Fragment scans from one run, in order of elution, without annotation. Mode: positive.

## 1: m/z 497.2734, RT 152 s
mz,intensity
325.154,14
367.282,11
409.193,12
415.035,10
423.313,12
437.228,14
479.310,41
480.286,9
488.487,23
497.275,100

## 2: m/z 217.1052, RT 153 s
mz,intensity
127.026,5
142.953,7
155.148,23
159.136,9
171.160,5
172.041,3
173.114,21
175.125,11
189.137,6
199.185,100

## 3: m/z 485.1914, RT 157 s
mz,intensity
313.131,8
353.247,10
379.056,25
397.207,7
403.118,25
425.179,17
466.231,9
467.180,25
468.184,11
485.188,100

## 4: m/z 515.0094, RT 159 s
mz,intensity
104.993,29
186.996,100
269.000,56
433.183,2

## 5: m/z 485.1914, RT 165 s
mz,intensity
295.098,12
321.011,30
355.101,22
379.127,20
397.267,14
402.978,100
424.978,19
466.314,12
467.255,42
476.224,17

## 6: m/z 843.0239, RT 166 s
mz,intensity
432.924,3
513.710,3
514.907,35
596.881,10
676.653,2
677.633,14
678.904,100
759.468,3
760.332,13
761.013,32

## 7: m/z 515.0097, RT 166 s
mz,intensity
104.993,29
186.996,100
269.000,54

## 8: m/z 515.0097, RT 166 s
mz,intensity
268.923,5
350.913,10
431.016,3
432.329,18
433.002,100

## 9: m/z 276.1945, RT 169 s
mz,intensity
164.928,12
171.215,10
194.224,15
199.130,10
208.212,12
216.021,14
217.141,16
218.239,63
245.155,33
258.314,100

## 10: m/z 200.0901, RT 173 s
mz,intensity
85.107,26
94.857,35
127.161,14
137.040,20
142.144,52
151.108,36
155.167,100
183.224,69

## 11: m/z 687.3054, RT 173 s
mz,intensity
225.060,20
238.030,45
269.080,4
331.067,56
357.115,9
462.149,6
555.202,17
581.175,100
625.217,35
643.235,3

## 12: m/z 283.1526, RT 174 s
mz,intensity
132.985,14
177.142,22
195.119,16
208.992,29
223.230,24
225.169,12
237.167,14
255.267,14
265.113,100
266.325,25

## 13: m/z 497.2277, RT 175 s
mz,intensity
349.371,35
365.264,44
367.240,37
379.234,90
391.226,47
397.223,38
415.129,45
423.336,33
437.136,100
479.258,72

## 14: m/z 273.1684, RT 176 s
mz,intensity
173.117,10
177.218,7
185.085,7
212.223,7
215.002,7
240.298,10
241.076,52
245.152,11
255.098,100
256.166,18

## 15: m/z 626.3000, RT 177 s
mz,intensity
178.113,4
270.116,24
296.110,25
401.229,10
402.199,5
449.208,4
519.244,13
520.244,100
564.206,22
581.241,11

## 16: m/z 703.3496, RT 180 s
mz,intensity
426.073,27
438.214,15
544.183,29
585.433,9
636.237,17
653.037,11
654.199,100
684.640,9
685.686,56
686.370,85

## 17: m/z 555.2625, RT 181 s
mz,intensity
106.066,100
107.071,24
132.045,22
199.124,72
225.103,76
238.109,15
269.130,19
295.109,7
449.199,33
467.210,6

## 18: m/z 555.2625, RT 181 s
mz,intensity
131.996,5
225.089,15
238.062,52
269.118,3
331.131,48
356.212,3
357.148,8
449.174,2
462.213,100
467.315,4

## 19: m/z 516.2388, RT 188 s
mz,intensity
292.129,5
318.157,7
470.342,4
471.198,100
472.186,21
481.387,4
484.290,6
497.227,4
498.257,19
499.408,28

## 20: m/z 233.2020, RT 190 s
mz,intensity
116.037,14
147.049,12
151.096,100
163.115,21
173.197,15
175.108,21
186.985,15
191.194,23
215.160,94
216.128,20

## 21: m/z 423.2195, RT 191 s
mz,intensity
106.068,17
199.082,17
225.108,1
330.131,100
405.242,2

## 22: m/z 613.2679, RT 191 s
mz,intensity
131.986,7
225.079,29
238.042,100
269.178,10
331.082,97
357.071,28
507.193,65
525.242,12
551.260,25
581.204,13

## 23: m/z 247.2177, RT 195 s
mz,intensity
133.101,7
151.111,8
161.178,8
163.202,11
190.066,8
191.113,11
205.198,19
211.100,4
219.111,22
229.134,100

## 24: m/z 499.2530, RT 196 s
mz,intensity
369.216,19
411.299,20
438.332,32
439.237,48
441.439,20
453.680,17
454.513,32
463.446,17
467.288,42
481.190,100

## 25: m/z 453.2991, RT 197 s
mz,intensity
210.087,7
270.136,5
353.111,32
365.273,6
371.109,7
393.281,12
395.226,100
417.306,7
435.242,44
436.300,7

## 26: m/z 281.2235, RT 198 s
mz,intensity
139.975,12
193.156,11
199.183,12
221.230,8
235.171,15
239.209,15
245.233,21
249.255,8
253.192,12
263.144,100

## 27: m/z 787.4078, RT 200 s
mz,intensity
371.133,16
457.298,76
471.316,12
489.294,38
567.393,8
581.324,44
598.140,10
599.192,100
769.758,21
770.395,16

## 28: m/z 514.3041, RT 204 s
mz,intensity
331.101,2
408.231,2
445.270,2
451.409,4
454.403,3
456.210,100
469.485,2
482.199,5
496.325,18
497.428,22

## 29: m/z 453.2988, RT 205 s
mz,intensity
209.218,29
323.134,4
353.137,5
354.274,4
393.377,7
395.176,100
408.256,4
417.307,5
435.377,32
436.260,4

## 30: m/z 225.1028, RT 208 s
mz,intensity
97.132,12
127.102,10
142.980,10
151.038,9
155.139,9
179.209,23
183.167,13
189.172,10
197.141,49
207.084,100

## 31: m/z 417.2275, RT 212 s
mz,intensity
318.065,31
355.065,6
356.138,7
357.235,7
359.183,5
371.366,7
372.183,100
373.261,12
381.202,5
399.353,19

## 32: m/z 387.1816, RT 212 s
mz,intensity
97.035,4
105.049,100
119.081,6
126.984,12
233.025,4
245.051,4
263.028,11
265.099,7
281.082,29
369.262,4

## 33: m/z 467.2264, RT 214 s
mz,intensity
337.069,17
405.336,22
406.729,30
407.434,18
409.263,28
411.279,19
429.132,19
448.366,39
449.279,100
458.061,40

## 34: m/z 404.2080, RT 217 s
mz,intensity
237.029,8
244.089,21
321.313,12
323.113,14
356.197,8
358.408,8
368.189,8
372.231,9
386.264,58
387.252,100

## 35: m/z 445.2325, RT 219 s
mz,intensity
111.125,10
155.048,46
173.066,39
211.080,21
217.059,100
255.135,61
317.167,23
345.163,69
401.228,57
427.206,45

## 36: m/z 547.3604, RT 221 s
mz,intensity
153.147,57
457.225,11
489.298,15
501.401,11
502.341,10
511.363,19
515.274,12
528.531,14
529.410,100
530.286,76

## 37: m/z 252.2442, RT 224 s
mz,intensity
125.087,29
153.089,5
164.207,4
170.202,6
195.037,4
206.196,13
207.231,100
210.143,8
234.221,21
235.269,7

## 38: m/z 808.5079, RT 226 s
mz,intensity
445.355,2
457.266,3
563.308,3
673.486,2
685.520,3
729.408,2
789.637,6
790.765,40
791.470,100
792.095,4

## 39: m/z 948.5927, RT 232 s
mz,intensity
457.219,6
475.226,3
585.341,3
685.432,11
803.537,6
813.557,8
895.447,3
913.430,100
930.623,28
931.517,86

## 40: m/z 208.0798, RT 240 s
mz,intensity
166.159,1
179.994,1
208.080,100

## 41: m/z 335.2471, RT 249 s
mz,intensity
238.218,98
274.194,100
299.271,8
335.248,29

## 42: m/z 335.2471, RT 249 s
mz,intensity
238.215,14
274.142,100
299.248,22
317.264,2

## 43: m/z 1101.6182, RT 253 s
mz,intensity
414.148,7
525.255,6
905.019,8
910.609,8
913.416,100
1043.665,7
1065.461,11
1066.579,74
1083.240,9
1084.621,7

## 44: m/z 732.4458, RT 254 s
mz,intensity
384.156,16
606.516,16
607.344,38
613.322,23
614.337,37
673.422,13
700.424,13
713.566,24
714.526,59
715.450,100

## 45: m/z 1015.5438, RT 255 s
mz,intensity
371.058,19
457.253,19
684.524,11
685.425,100
699.447,11
717.346,48
795.387,11
809.365,55
826.749,22
827.475,29

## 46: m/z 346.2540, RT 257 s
mz,intensity
119.136,15
135.071,15
200.164,100
212.174,9
213.109,11
284.314,80
285.286,73
311.145,17
327.316,30
328.304,50

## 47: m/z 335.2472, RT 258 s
mz,intensity
173.058,2
223.061,1
238.175,1
238.218,100
274.195,98
299.271,11
335.248,30

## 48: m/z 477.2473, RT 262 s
mz,intensity
225.018,9
397.233,54
398.263,14
417.274,25
419.232,9
441.383,15
445.307,9
458.286,34
459.298,100
460.206,30

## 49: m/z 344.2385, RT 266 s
mz,intensity
200.218,6
261.198,5
262.170,29
282.224,100
283.242,95
299.147,13
312.146,7
325.397,10
326.280,32
327.162,16

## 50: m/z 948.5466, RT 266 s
mz,intensity
585.310,4
646.235,2
685.416,4
813.424,3
825.294,2
912.695,3
913.652,12
929.648,5
930.852,54
931.573,100

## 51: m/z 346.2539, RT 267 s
mz,intensity
118.114,18
200.149,89
201.255,10
254.282,4
264.161,100
265.145,16
286.347,4
301.358,2
315.225,4
329.242,12

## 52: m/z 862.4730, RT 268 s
mz,intensity
584.403,2
585.298,14
685.340,1
738.702,1
739.370,5
783.356,2
813.403,9
843.438,2
844.633,43
845.445,100

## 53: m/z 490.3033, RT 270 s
mz,intensity
261.221,12
364.094,17
443.438,18
444.312,100
445.282,40
458.215,24
459.355,16
471.323,40
472.361,94
473.317,42

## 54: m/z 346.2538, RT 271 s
mz,intensity
118.041,22
200.104,87
243.292,8
264.193,100
283.206,12
285.311,17
302.135,8
305.141,24
328.344,30
329.251,9

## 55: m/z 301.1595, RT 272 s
mz,intensity
213.201,12
223.175,45
227.206,16
239.242,11
241.222,24
255.191,24
259.214,11
265.143,13
273.257,14
283.163,100

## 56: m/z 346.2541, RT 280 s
mz,intensity
200.184,47
264.140,87
284.282,35
286.222,26
301.159,21
314.181,23
318.280,21
327.222,31
328.248,100
329.198,47

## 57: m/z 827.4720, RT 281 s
mz,intensity
271.156,6
371.103,12
439.280,6
457.260,50
481.187,38
575.345,15
599.304,26
707.919,6
709.294,100
809.458,7

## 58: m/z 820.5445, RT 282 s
mz,intensity
457.013,1
575.436,1
685.409,4
785.172,1
801.776,6
802.788,36
803.526,100
804.242,2
820.533,2

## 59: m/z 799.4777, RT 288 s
mz,intensity
229.075,16
362.147,23
439.249,27
453.199,34
457.253,100
555.342,34
575.319,18
590.338,82
681.414,83
706.232,64

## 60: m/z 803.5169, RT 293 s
mz,intensity
347.205,7
439.298,6
456.288,4
457.271,60
557.361,4
575.294,20
585.333,5
667.369,8
685.344,100
785.365,8

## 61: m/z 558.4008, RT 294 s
mz,intensity
348.381,6
458.373,10
465.679,6
471.326,13
504.975,6
522.355,15
523.341,10
540.443,46
541.369,100
549.482,9

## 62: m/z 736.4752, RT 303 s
mz,intensity
457.385,3
458.303,4
459.389,6
490.305,3
491.287,3
686.352,2
687.448,10
717.895,11
718.770,32
719.451,100

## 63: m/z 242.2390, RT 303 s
mz,intensity
81.035,12
94.983,5
96.061,2
100.108,3
116.085,2
169.183,2
183.098,25
184.136,100
212.230,3
213.205,37

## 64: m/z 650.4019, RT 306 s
mz,intensity
373.170,4
458.312,9
459.278,16
490.315,5
491.380,9
583.339,12
599.439,5
600.600,16
601.323,34
633.180,100

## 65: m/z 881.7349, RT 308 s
mz,intensity
457.232,30
458.328,25
476.255,24
515.245,28
516.418,48
573.370,24
574.425,35
632.292,42
795.491,25
864.411,100

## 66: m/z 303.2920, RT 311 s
mz,intensity
105.034,3
105.070,1
225.092,1
240.233,15
241.237,31
242.240,100
303.292,52

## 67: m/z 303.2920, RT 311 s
mz,intensity
225.175,1
240.220,17
241.249,38
242.207,100
285.237,1

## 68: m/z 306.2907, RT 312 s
mz,intensity
125.050,34
139.167,9
180.114,9
207.168,56
224.127,16
244.259,12
250.233,32
270.202,14
288.116,100
289.184,66

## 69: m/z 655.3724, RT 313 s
mz,intensity
133.085,11
142.939,28
301.273,13
313.117,9
325.141,7
339.159,100
465.195,7
497.579,7
599.250,8
633.521,7

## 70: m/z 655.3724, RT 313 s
mz,intensity
194.243,16
339.134,87
459.169,100
549.030,15
582.646,14
597.478,40
599.282,43
608.793,21
636.515,22
637.559,21

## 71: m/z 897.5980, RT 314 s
mz,intensity
554.277,20
580.233,33
646.720,21
647.361,72
673.347,100
699.168,36
794.958,16
804.413,36
879.536,30
880.471,33

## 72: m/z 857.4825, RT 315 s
mz,intensity
479.262,9
597.242,61
629.332,8
707.460,15
713.441,6
727.515,5
739.276,35
824.068,6
825.410,100
839.505,6

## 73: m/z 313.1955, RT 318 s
mz,intensity
140.054,47
231.062,38
253.176,15
255.025,9
267.018,14
271.252,9
280.994,14
294.120,8
295.159,100
296.151,13

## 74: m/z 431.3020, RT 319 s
mz,intensity
101.081,14
129.025,5
203.089,47
211.065,14
229.091,100
295.174,17
313.165,67
329.192,5
331.134,15
413.287,18

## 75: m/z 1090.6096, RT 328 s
mz,intensity
643.176,18
705.271,10
813.513,8
844.945,8
904.691,18
932.345,8
1014.986,9
1041.578,8
1072.646,74
1073.620,100

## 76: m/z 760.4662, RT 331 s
mz,intensity
225.091,3
233.062,10
234.063,4
373.155,5
637.307,2
639.311,10
655.394,2
699.415,3
742.504,20
743.437,100

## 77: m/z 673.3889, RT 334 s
mz,intensity
324.207,3
423.215,21
449.198,7
455.245,22
547.438,11
548.302,100
573.121,2
574.274,52
655.363,2
656.464,2

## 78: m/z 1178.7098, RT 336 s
mz,intensity
643.263,27
673.303,55
685.346,54
705.237,24
901.455,80
913.656,28
933.395,22
1129.538,89
1160.586,74
1161.567,100

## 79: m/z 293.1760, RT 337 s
mz,intensity
173.039,10
211.129,10
219.055,13
227.206,21
233.224,53
237.102,88
247.240,12
257.192,8
265.258,19
275.145,100

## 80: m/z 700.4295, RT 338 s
mz,intensity
457.251,3
475.273,3
555.255,4
583.900,2
585.235,79
603.203,30
664.420,1
665.364,2
682.479,42
683.374,100

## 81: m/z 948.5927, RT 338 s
mz,intensity
443.193,7
457.241,9
475.235,7
671.378,29
685.396,10
703.305,9
899.413,30
913.356,10
930.701,56
931.502,100

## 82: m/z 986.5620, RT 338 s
mz,intensity
655.376,2
669.431,4
670.531,2
890.323,4
942.715,2
954.730,3
965.548,2
967.783,9
968.807,41
969.529,100

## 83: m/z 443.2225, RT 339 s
mz,intensity
127.059,2
272.007,100
338.269,2
381.355,2
382.186,31
397.197,2
407.178,2
423.305,2
424.516,10
426.205,57

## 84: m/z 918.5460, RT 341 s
mz,intensity
445.353,2
483.382,2
673.458,4
773.573,1
801.446,4
857.635,2
883.583,7
900.811,35
901.693,100
902.403,37

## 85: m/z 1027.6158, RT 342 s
mz,intensity
439.224,25
453.213,25
457.243,66
590.258,36
681.344,61
685.453,45
799.464,27
818.352,44
909.449,100
934.387,26

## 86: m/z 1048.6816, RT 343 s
mz,intensity
457.338,2
575.356,6
685.430,8
803.519,3
913.575,11
1012.866,2
1013.688,2
1029.815,13
1030.891,67
1031.648,100

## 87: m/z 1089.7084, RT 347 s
mz,intensity
412.918,15
457.201,13
681.286,13
685.407,20
729.396,21
773.630,22
913.272,40
914.019,17
1031.344,100
1072.714,14

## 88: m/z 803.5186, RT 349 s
mz,intensity
347.188,7
439.373,5
457.248,65
557.278,4
575.334,22
667.415,8
684.173,6
685.367,100
703.397,4
785.486,6

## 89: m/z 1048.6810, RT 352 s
mz,intensity
457.313,3
575.485,4
685.325,7
803.502,4
913.560,11
1013.762,1
1029.804,4
1030.820,65
1031.649,100
1032.852,2

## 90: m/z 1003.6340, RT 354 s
mz,intensity
560.634,28
685.283,68
795.115,32
807.554,26
897.424,27
913.385,55
945.748,73
984.734,38
986.002,81
986.672,100

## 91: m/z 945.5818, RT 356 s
mz,intensity
439.304,7
457.237,53
489.237,26
599.074,6
667.495,8
685.326,100
717.434,22
809.452,9
827.432,8
913.377,94

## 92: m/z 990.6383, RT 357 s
mz,intensity
439.266,18
457.282,78
489.277,24
667.425,18
685.413,100
717.496,17
912.908,13
913.565,40
944.746,17
945.576,38

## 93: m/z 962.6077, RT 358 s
mz,intensity
457.254,14
489.245,11
684.679,6
685.434,36
717.403,13
827.386,4
913.380,28
943.966,9
944.828,43
945.552,100

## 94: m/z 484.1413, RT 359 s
mz,intensity
167.946,34
271.985,19
287.080,7
301.179,17
302.128,100
333.105,14
380.078,5
436.192,41
466.290,13
467.319,16

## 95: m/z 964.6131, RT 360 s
mz,intensity
457.253,6
458.273,9
685.473,6
686.492,15
687.435,20
719.452,10
915.013,12
915.679,21
946.707,73
947.596,100

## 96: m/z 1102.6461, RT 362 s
mz,intensity
597.471,7
689.590,6
772.540,9
780.945,5
825.372,16
848.629,9
1003.836,6
1053.565,6
1084.548,26
1085.515,100

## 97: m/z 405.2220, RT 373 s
mz,intensity
317.221,2
325.293,6
327.177,100
328.203,12
343.275,2
359.911,2
369.362,2
373.293,3
386.668,4
387.403,5

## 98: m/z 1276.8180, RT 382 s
mz,intensity
575.454,10
685.384,18
803.676,15
913.607,31
1031.725,11
1141.556,45
1241.729,11
1257.921,9
1258.859,59
1259.717,100

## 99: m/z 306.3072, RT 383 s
mz,intensity
91.127,15
92.100,7
212.212,43
213.214,100
214.219,3

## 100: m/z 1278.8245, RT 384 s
mz,intensity
575.194,13
686.531,8
804.321,14
914.462,14
915.553,9
1143.019,19
1143.725,25
1259.707,18
1261.057,98
1261.880,100

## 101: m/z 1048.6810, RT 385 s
mz,intensity
457.408,3
575.461,4
685.489,7
803.415,3
912.471,3
913.606,11
1013.285,2
1029.865,18
1030.971,57
1031.672,100

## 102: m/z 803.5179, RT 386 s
mz,intensity
347.306,7
439.230,7
457.255,67
575.391,15
585.339,5
685.335,100
754.315,8
784.923,9
785.719,11
786.448,15

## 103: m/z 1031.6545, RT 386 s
mz,intensity
457.333,35
575.342,21
667.250,7
685.411,72
803.516,17
895.812,7
912.434,14
913.497,100
1013.876,11
1014.611,10

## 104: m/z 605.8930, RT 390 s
mz,intensity
143.154,8
353.180,15
458.299,17
459.310,16
482.937,10
537.761,16
543.931,12
581.289,29
587.822,48
588.937,100

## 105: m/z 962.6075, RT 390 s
mz,intensity
371.119,3
457.302,17
489.316,13
685.390,40
717.406,14
827.482,5
913.419,32
943.370,6
944.784,60
945.589,100

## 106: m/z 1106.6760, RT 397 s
mz,intensity
457.200,41
686.498,79
687.460,70
811.448,43
914.651,42
915.600,79
1056.849,40
1057.604,38
1088.978,89
1089.711,100

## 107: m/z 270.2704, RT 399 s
mz,intensity
96.117,10
123.144,15
166.172,14
170.218,23
176.168,10
212.148,100
236.245,9
238.223,40
240.141,29
252.235,32

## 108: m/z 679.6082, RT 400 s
mz,intensity
133.087,25
134.090,5
165.091,5
177.113,5
247.207,8
248.211,7
290.247,63
291.234,8
292.236,11
351.300,100

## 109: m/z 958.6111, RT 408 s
mz,intensity
439.235,18
457.228,33
557.284,8
585.303,12
667.342,18
685.382,35
813.321,13
895.553,28
912.852,26
913.546,100

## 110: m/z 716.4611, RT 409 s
mz,intensity
371.133,9
439.233,13
457.256,34
489.227,14
581.330,16
598.512,13
599.335,28
667.341,87
698.754,38
699.435,100

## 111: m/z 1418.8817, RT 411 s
mz,intensity
457.251,31
685.499,40
717.327,28
913.431,100
945.607,28
1140.914,39
1141.720,80
1369.160,35
1369.842,51
1401.632,20

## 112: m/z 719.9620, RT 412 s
mz,intensity
457.248,14
458.296,12
596.845,22
651.880,11
686.426,16
694.808,74
695.524,23
701.197,13
702.259,100
703.014,20

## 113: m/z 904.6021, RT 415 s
mz,intensity
431.273,7
457.270,17
659.297,13
685.369,32
751.467,3
769.279,5
869.403,2
884.907,2
886.709,71
887.575,100

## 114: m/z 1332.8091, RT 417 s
mz,intensity
457.283,53
667.448,21
685.459,66
717.311,19
809.382,24
912.690,25
913.542,100
1037.459,41
1141.540,57
1265.665,34

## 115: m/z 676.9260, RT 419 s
mz,intensity
371.148,21
474.389,17
537.523,42
587.869,17
596.702,24
629.880,18
642.731,53
650.902,34
651.817,100
659.305,28

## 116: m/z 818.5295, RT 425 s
mz,intensity
457.249,63
489.249,17
581.286,16
599.287,21
659.468,13
685.385,43
751.326,19
769.460,15
800.880,49
801.502,100

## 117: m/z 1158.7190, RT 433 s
mz,intensity
457.279,5
667.558,5
685.417,9
895.488,5
913.611,8
1041.610,4
1123.045,5
1123.771,15
1140.873,42
1141.723,100

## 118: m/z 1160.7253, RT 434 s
mz,intensity
686.499,4
914.739,4
915.614,6
1042.872,3
1107.524,4
1125.104,5
1125.746,15
1141.883,6
1142.955,43
1143.718,100

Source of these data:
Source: Homo sapiens
Instrument: LTQ Orbitrap Velos
Study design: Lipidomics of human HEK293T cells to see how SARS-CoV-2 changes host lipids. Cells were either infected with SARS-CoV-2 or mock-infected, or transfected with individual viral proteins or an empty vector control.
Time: 24 h
Material: cells
Strain: HEK293T-ACE2
Treatment: SARS-CoV-2 infection (USA-WA1/2020)
Study: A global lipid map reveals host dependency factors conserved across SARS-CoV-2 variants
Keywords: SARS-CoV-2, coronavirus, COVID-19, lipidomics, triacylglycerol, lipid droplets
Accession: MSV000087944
